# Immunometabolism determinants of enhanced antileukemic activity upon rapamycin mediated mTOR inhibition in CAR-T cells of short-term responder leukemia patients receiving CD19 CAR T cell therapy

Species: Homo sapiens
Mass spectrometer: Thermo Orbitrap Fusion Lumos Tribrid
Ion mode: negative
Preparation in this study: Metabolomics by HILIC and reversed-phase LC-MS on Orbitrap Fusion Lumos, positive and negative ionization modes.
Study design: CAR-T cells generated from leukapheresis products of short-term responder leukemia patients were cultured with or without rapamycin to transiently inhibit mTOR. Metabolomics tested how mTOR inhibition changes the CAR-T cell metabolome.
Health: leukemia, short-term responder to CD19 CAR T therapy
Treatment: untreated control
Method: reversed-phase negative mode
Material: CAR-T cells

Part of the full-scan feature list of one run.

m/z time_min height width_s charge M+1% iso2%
437.0423 13.76 1.8e5 5 - - -
485.0045 13.77 7.1e5 52 - - -
499.0205 13.77 6.5e5 67 - - -
471.0266 13.77 5.3e5 48 - - -
521.0239 13.77 4.9e5 59 - - -
553.0115 13.77 4.9e5 53 - - -
444.9926 13.77 4.6e5 54 - - -
503.0334 13.77 4.1e5 49 - - -
277.1443 13.77 3.6e5 6 - - -
535.0397 13.77 3.4e5 43 - - -
538.9954 13.77 3.4e5 57 - - -
497.0609 13.77 2.8e5 39 - - -
583.0207 13.77 2.3e5 17 - - -
474.9827 13.77 2.2e5 12 - - -
208.9842 13.77 2.0e5 6 - - -
529.0109 13.78 6.0e5 45 - - -
470.9887 13.78 4.1e5 44 - - -
315.2543 13.78 4.1e5 6 - - -
506.9889 13.78 3.1e5 61 - - -
464.9986 13.79 6.5e5 51 - - -
460.9864 13.79 2.5e5 31 - - -
529.0490 13.79 2.1e5 9 - - -
497.0049 13.80 6.3e5 56 - - -
459.0272 13.80 5.5e5 58 - - -
283.1913 13.80 4.6e5 5 - - -
463.0394 13.80 4.2e5 55 - - -
563.0330 13.80 4.1e5 58 - - -
639.0281 13.80 3.2e5 15 - - -
494.9890 13.80 2.8e5 51 - - -
528.9924 13.80 2.0e5 5 - - -
243.1602 13.80 1.8e5 8 - - -
477.0369 13.81 4.8e5 85 - - -
617.0246 13.81 3.8e5 50 - - -
571.0401 13.81 3.2e5 68 - - -
450.9830 13.81 3.0e5 36 - - -
547.0404 13.81 2.5e5 68 - - -
671.0350 13.81 1.8e5 4 - - -
562.9948 13.81 2.4e5 42 - - -
605.0435 13.81 2.3e5 6 - - -
517.0109 13.82 6.4e5 54 - - -
523.0397 13.82 4.1e5 48 - - -
402.9831 13.82 2.1e5 4 - - -
513.0555 13.83 2.4e5 15 - - -
631.0412 13.83 2.3e5 5 - - -
287.2229 13.83 2.0e5 3 - - -
549.0171 13.84 6.0e5 51 - - -
493.0301 13.84 5.2e5 58 - - -
275.1651 13.84 4.2e5 3 - - -
525.0555 13.84 2.9e5 50 - - -
581.0047 13.84 2.9e5 73 - - -
555.0462 13.84 2.7e5 44 - - -
569.0434 13.84 2.0e5 3 - - -
595.0402 13.85 2.6e5 47 - - -
486.9828 13.85 2.0e5 2 - - -
662.3317 13.86 5.2e5 4 - - -
422.9897 13.87 3.6e5 64 - - -
585.0373 13.87 2.4e5 11 - - -
472.9860 13.87 2.0e5 4 - - -
561.0173 13.89 4.4e5 59 - - -
475.0016 13.90 5.6e5 61 - - -
543.0463 13.90 4.6e5 56 - - -
567.0073 13.90 4.1e5 49 - - -
194.9883 13.90 1.8e5 8 - - -
523.0211 13.91 5.1e5 74 - - -
533.0238 13.91 4.8e5 62 - - -
539.0147 13.91 4.6e5 57 - - -
547.0014 13.91 3.9e5 59 - - -
291.1603 13.91 3.7e5 4 - - -
571.0013 13.91 3.4e5 51 - - -
390.9829 13.91 2.5e5 54 - - -
438.9828 13.91 2.3e5 30 - - -
667.0218 13.91 2.2e5 7 - - -
462.9828 13.91 2.1e5 28 - - -
577.0495 13.91 2.1e5 14 - - -
209.0038 13.91 2.0e5 6 - - -
482.9890 13.92 3.8e5 52 - - -
524.9986 13.92 3.7e5 56 - - -
575.0339 13.92 3.2e5 83 - - -
315.2542 13.92 3.2e5 5 - - -
526.9952 13.92 3.1e5 54 - - -
597.0556 13.92 2.4e5 18 - - -
528.9919 13.92 2.4e5 41 - - -
454.9955 13.93 4.8e5 56 - - -
502.9952 13.93 4.3e5 48 - - -
537.0373 13.93 3.1e5 74 - - -
649.0310 13.93 3.1e5 7 - - -
527.0519 13.93 2.8e5 47 - - -
560.9979 13.93 2.1e5 7 - - -
477.0548 13.93 1.7e5 7 - - -
487.0016 13.94 5.7e5 58 - - -
535.0013 13.94 4.2e5 50 - - -
525.0364 13.94 3.8e5 60 - - -
593.0240 13.94 3.4e5 48 - - -
563.0529 13.94 3.2e5 38 - - -
557.0620 13.94 2.1e5 5 - - -
445.0484 13.94 2.0e5 6 - - -
265.0101 13.95 2.1e5 17 - - -
259.1186 13.95 2.0e5 6 - - -
541.0303 13.96 4.5e5 62 - - -
711.0272 13.96 2.9e5 5 - - -
331.9291 13.97 3.9e5 3 - - -
553.0304 13.97 3.6e5 56 - - -
571.0209 13.97 3.3e5 81 - - -
587.0342 13.97 2.7e5 23 - - -
569.0041 13.97 2.7e5 41 - - -
621.0172 13.97 2.6e5 7 - - -
503.0523 13.97 2.3e5 22 - - -
229.0093 13.97 2.1e5 18 - - -
333.9261 13.98 3.1e5 4 - - -
559.0014 13.98 3.0e5 71 - - -
609.0173 13.98 2.9e5 50 - - -
605.0046 13.98 2.3e5 2 - - -
325.2386 13.99 4.3e5 7 - - -
519.0079 13.99 4.2e5 65 - - -
599.0139 13.99 3.9e5 49 - - -
550.9951 13.99 3.1e5 44 - - -
603.0080 13.99 3.0e5 54 - - -
679.0210 13.99 2.9e5 48 - - -
575.0530 13.99 2.9e5 46 - - -
518.9890 13.99 2.8e5 46 - - -
593.0046 13.99 2.4e5 5 - - -
591.0274 14.01 3.7e5 57 - - -
277.1443 14.01 3.4e5 5 - - -
581.0437 14.02 3.5e5 61 - - -
118.9269 14.02 3.1e5 74 - - -
641.0240 14.02 2.9e5 30 - - -
607.0403 14.02 2.0e5 9 - - -
529.0670 14.03 2.4e5 20 - - -
306.9824 14.03 2.2e5 26 - - -
206.9883 14.03 1.8e5 5 - - -
611.0135 14.04 2.6e5 27 - - -
426.9830 14.04 2.5e5 39 - - -
595.0013 14.04 2.3e5 16 - - -
402.9830 14.04 2.2e5 6 - - -
625.0303 14.04 2.0e5 3 - - -
271.2277 14.05 5.6e5 10 - - -
581.0236 14.05 3.9e5 58 - - -
283.1913 14.05 3.7e5 6 - - -
504.9922 14.05 3.0e5 62 - - -
631.0198 14.05 2.8e5 17 - - -
613.0301 14.05 2.8e5 32 - - -
484.9857 14.05 1.9e5 28 - - -
536.9985 14.05 2.8e5 58 - - -
649.0314 14.05 2.1e5 6 - - -
568.2657 14.06 3.7e5 4 - - -
683.0325 14.06 2.8e5 34 - - -
623.0337 14.06 2.5e5 31 - - -
621.0377 14.06 1.9e5 4 - - -
557.0429 14.07 2.8e5 42 - - -
591.0080 14.07 2.4e5 53 - - -
414.9828 14.07 2.2e5 11 - - -
421.0294 14.07 2.1e5 17 - - -
285.2070 14.08 6.7e5 5 - - -
597.0555 14.08 2.5e5 9 - - -
579.0075 14.09 3.4e5 49 - - -
603.0276 14.09 2.8e5 22 - - -
605.0434 14.09 2.5e5 13 - - -
244.9847 14.09 2.4e5 35 - - -
577.0490 14.09 2.3e5 5 - - -
299.2230 14.09 2.3e5 5 - - -
540.9919 14.10 2.7e5 44 - - -
623.0142 14.10 2.0e5 4 - - -
687.5448 14.10 1.8e5 11 - - -
665.0423 14.12 3.4e5 22 - - -
565.0306 14.12 3.1e5 75 - - -
216.8537 14.12 2.5e5 87 - - -
613.0503 14.12 2.5e5 10 - - -
481.0492 14.12 2.0e5 8 - - -
259.1186 14.12 1.9e5 7 - - -
625.0501 14.13 2.6e5 37 - - -
584.9975 14.14 3.1e5 29 - - -
585.0371 14.14 2.1e5 13 - - -
497.0608 14.14 1.9e5 7 - - -
707.0522 14.14 1.8e5 4 - - -
690.3264 14.15 3.3e5 4 - - -
748.5692 14.15 5.0e5 79 - - -
118.9267 14.15 3.0e5 7 - - -
645.0365 14.15 2.6e5 14 - - -
675.0462 14.15 2.5e5 22 - - -
743.0334 14.15 2.3e5 5 - - -
340.9852 14.15 2.1e5 4 - - -
257.0032 14.15 2.0e5 8 - - -
621.0176 14.15 2.0e5 4 - - -
391.1975 14.15 1.9e5 6 - - -
297.1531 14.16 7.7e5 32 - - -
551.0145 14.16 3.5e5 60 - - -
589.0112 14.16 2.8e5 40 - - -
383.2803 14.17 4.8e5 8 - - -
269.2121 14.17 3.1e5 9 - - -
417.0362 14.17 2.0e5 3 - - -
472.9854 14.17 1.8e5 4 - - -
621.0375 14.18 2.1e5 6 - - -
657.0559 14.20 2.2e5 8 - - -
475.0397 14.20 2.1e5 8 - - -
218.9883 14.20 1.8e5 6 - - -
572.9979 14.21 3.0e5 69 - - -
647.0151 14.21 2.8e5 37 - - -
617.0041 14.21 2.3e5 15 - - -
631.0406 14.21 2.3e5 18 - - -
508.9852 14.21 2.1e5 4 - - -
535.0396 14.21 2.0e5 6 - - -
777.5483 14.22 3.0e5 81 - - -
605.0244 14.22 2.2e5 26 - - -
364.9856 14.22 1.7e5 2 - - -
118.9266 14.23 3.1e5 3 - - -
711.0273 14.23 2.6e5 12 - - -
290.9381 14.23 2.6e5 3 - - -
609.0376 14.23 2.6e5 17 - - -
669.0176 14.23 1.9e5 11 - - -
635.0147 14.24 2.6e5 15 - - -
552.9918 14.24 2.3e5 12 - - -
277.0095 14.24 2.1e5 10 - - -
224.9962 14.25 2.1e5 4 - - -
192.9894 14.25 2.0e5 3 - - -
194.9058 14.25 1.9e5 38 - - -
547.0397 14.25 1.5e5 6 - - -
223.0284 14.26 4.7e5 12 - - -
178.9933 14.26 1.6e5 4 - - -
657.0181 14.27 1.9e5 4 - - -
597.0555 14.27 2.3e5 29 - - -
613.0113 14.27 2.1e5 7 - - -
282.9812 14.27 1.7e5 12 - - -
552.2734 14.28 6.6e5 4 - - -
355.2854 14.28 3.0e5 7 - - -
639.0279 14.28 2.3e5 7 - - -
749.5772 14.28 2.3e5 46 - - -
449.0432 14.28 2.0e5 39 - - -
564.9912 14.28 2.0e5 9 - - -
647.0515 14.29 2.5e5 26 - - -
493.0492 14.29 2.0e5 34 - - -
229.0094 14.29 1.9e5 8 - - -
583.0204 14.30 2.2e5 8 - - -
593.0048 14.30 2.0e5 5 - - -
448.9864 14.30 1.8e5 4 - - -
595.0013 14.30 1.5e5 4 - - -
637.0109 14.31 2.4e5 47 - - -
317.1607 14.31 1.7e5 7 - - -
575.0530 14.33 2.0e5 9 - - -
340.9852 14.33 2.0e5 16 - - -
423.0271 14.33 1.8e5 4 - - -
829.5786 14.33 1.8e5 5 - - -
118.9268 14.34 3.5e5 8 - - -
665.0422 14.34 2.3e5 8 - - -
192.9894 14.34 1.7e5 2 - - -
260.9162 14.34 1.7e5 3 - - -
391.1974 14.34 1.7e5 12 - - -
441.0362 14.34 1.7e5 5 - - -
502.2940 14.36 3.7e5 6 - - -
675.0462 14.36 3.0e5 18 - - -
269.2121 14.36 2.1e5 9 - - -
235.9261 14.36 2.0e5 6 - - -
328.9858 14.36 1.6e5 5 - - -
297.2437 14.37 6.0e5 5 - - -
371.2801 14.37 4.7e5 7 - - -
693.0366 14.37 2.9e5 38 - - -
609.0372 14.37 1.9e5 6 - - -
669.0173 14.38 2.3e5 4 - - -
194.9883 14.38 1.8e5 5 - - -
257.0033 14.38 1.6e5 7 - - -
353.2698 14.40 3.2e5 17 - - -
621.0375 14.40 2.2e5 29 - - -
190.9285 14.41 5.4e5 59 - - -
631.0204 14.41 2.3e5 16 - - -
878.5907 14.41 1.7e5 3 - - -
395.0331 14.41 1.7e5 2 - - -
852.5754 14.42 5.3e5 87 - - -
854.5901 14.42 4.3e5 69 - - -
588.3308 14.42 3.5e5 5 - - -
725.0423 14.42 2.0e5 19 - - -
750.5317 14.42 2.0e5 11 - - -
329.1608 14.42 1.6e5 3 - - -
805.5794 14.43 4.9e5 81 - - -
744.5550 14.43 3.3e5 74 - - -
482.9893 14.43 2.0e5 6 - - -
455.0337 14.43 2.0e5 4 - - -
197.0031 14.43 1.6e5 4 - - -
403.1974 14.44 1.5e5 4 - - -
639.0279 14.45 2.2e5 11 - - -
697.0475 14.45 2.0e5 7 - - -
260.9162 14.45 1.7e5 18 - - -
832.5986 14.45 3.1e5 89 - - -
665.0425 14.45 2.2e5 11 - - -
525.0555 14.45 1.8e5 6 - - -
328.9859 14.45 1.4e5 4 - - -
341.2697 14.46 4.2e5 6 - - -
587.0347 14.46 1.9e5 6 - - -
853.5790 14.47 2.8e5 69 - - -
711.0274 14.47 2.2e5 6 - - -
583.0204 14.47 2.1e5 6 - - -
271.1187 14.47 1.6e5 6 - - -
554.2886 14.48 4.9e5 4 - - -
609.0376 14.48 2.8e5 6 - - -
311.2230 14.48 2.4e5 6 - - -
146.9386 14.49 3.2e5 63 - - -
647.0150 14.50 2.4e5 12 - - -
441.0365 14.50 1.7e5 7 - - -
243.0058 14.51 1.6e5 6 - - -
416.3385 14.52 2.3e5 2 - - -
627.0280 14.52 1.8e5 5 - - -
333.1556 14.52 1.6e5 13 - - -
146.9233 14.53 5.1e5 96 - - -
129.9363 14.53 3.1e5 45 - - -
216.9895 14.53 1.9e5 18 - - -
482.9891 14.53 1.8e5 5 - - -
306.9825 14.53 1.7e5 14 - - -
285.0164 14.53 1.6e5 7 - - -
173.9262 14.55 3.7e5 51 - - -
669.0170 14.55 2.4e5 5 - - -
317.1608 14.55 2.1e5 12 - - -
388.9863 14.55 1.8e5 3 - - -
411.3122 14.55 1.8e5 4 - - -
155.0714 14.55 1.7e5 23 - - -
625.0106 14.55 1.7e5 3 - - -
465.0367 14.55 1.3e5 5 - - -
770.5705 14.56 2.3e5 18 - - -
855.5942 14.56 2.2e5 48 - - -
538.9956 14.56 1.6e5 5 - - -
277.0096 14.56 1.5e5 5 - - -
165.0409 14.57 6.5e5 4 - - -
802.5602 14.57 5.3e5 84 - - -
537.0378 14.57 2.3e5 8 - - -
186.9988 14.57 1.9e5 12 - - -
402.9840 14.59 1.5e5 5 - - -
194.9243 14.60 3.0e5 92 - - -
856.6053 14.60 2.8e5 72 - - -
609.0176 14.60 1.9e5 5 - - -
373.1867 14.60 1.7e5 5 - - -
641.0245 14.60 1.7e5 6 - - -
258.9814 14.60 1.6e5 3 - - -
343.1400 14.61 2.4e5 62 - - -
102.9335 14.61 1.7e5 18 - - -
825.5483 14.61 1.7e5 11 - - -
523.0398 14.61 1.6e5 7 - - -
503.0336 14.61 1.5e5 7 - - -
241.1082 14.62 1.8e5 17 - - -
478.2942 14.63 6.7e5 6 1 23 -
803.5637 14.63 2.7e5 75 - - -
369.3010 14.63 2.6e5 9 - - -
518.9893 14.63 1.5e5 4 - - -
697.0474 14.63 1.6e5 9 - - -
299.2593 14.64 5.2e5 6 - - -
118.9268 14.64 3.4e5 10 - - -
605.0255 14.64 1.7e5 11 - - -
521.0431 14.64 1.5e5 5 - - -
575.0530 14.66 2.3e5 7 - - -
285.1260 14.66 2.2e5 20 - - -
269.2121 14.66 1.7e5 7 - - -
223.0198 14.66 1.6e5 5 - - -
192.9288 14.67 6.4e5 114 - - -
367.2853 14.67 6.0e5 6 - - -
118.9266 14.67 3.3e5 2 - - -
667.0222 14.67 1.9e5 8 - - -
743.0327 14.67 1.9e5 12 - - -
627.0284 14.67 1.8e5 6 - - -
776.5449 14.68 6.0e5 93 - - -
711.0271 14.68 2.2e5 8 - - -
243.1602 14.68 2.1e5 70 - - -
538.9956 14.68 1.9e5 4 - - -
333.1556 14.68 1.9e5 21 - - -
593.0049 14.68 1.8e5 8 - - -
526.9957 14.69 1.9e5 10 - - -
639.0281 14.69 1.7e5 11 - - -
355.2854 14.70 2.5e5 25 - - -
373.1452 14.70 2.0e5 22 - - -
178.9934 14.70 1.6e5 14 - - -
118.9267 14.71 3.2e5 4 - - -
311.2230 14.71 2.4e5 6 - - -
345.1555 14.71 1.9e5 33 - - -
550.9953 14.72 2.1e5 22 - - -
729.0187 14.72 1.6e5 5 - - -
315.2543 14.73 2.0e5 4 - - -
579.0082 14.73 1.9e5 12 - - -
173.0819 14.73 1.8e5 13 - - -
375.0261 14.73 1.7e5 12 - - -
679.0215 14.73 1.7e5 3 - - -
197.0031 14.74 1.7e5 13 - - -
395.0330 14.74 1.7e5 12 - - -
258.9813 14.74 1.6e5 4 - - -
297.2437 14.75 3.7e5 11 - - -
391.1975 14.76 1.7e5 15 - - -
828.5736 14.77 4.5e5 75 - - -
313.2387 14.77 4.4e5 6 - - -
745.5566 14.77 2.1e5 33 - - -
573.0374 14.77 1.9e5 20 - - -
315.1452 14.77 1.6e5 8 - - -
824.5450 14.77 3.1e5 63 - - -
173.0031 14.77 1.8e5 13 - - -
625.0500 14.77 1.8e5 7 - - -
675.0462 14.78 2.1e5 20 - - -
589.0113 14.78 2.0e5 4 - - -
299.1501 14.78 1.9e5 9 - - -
388.9861 14.78 1.9e5 7 - - -
669.0176 14.78 1.8e5 4 - - -
878.5912 14.78 1.8e5 20 - - -
412.9870 14.78 1.8e5 18 - - -
571.0213 14.79 1.6e5 11 - - -
581.0441 14.79 1.6e5 8 - - -
199.0976 14.79 1.4e5 6 - - -
647.0153 14.80 2.5e5 20 - - -
260.9162 14.80 1.7e5 7 - - -
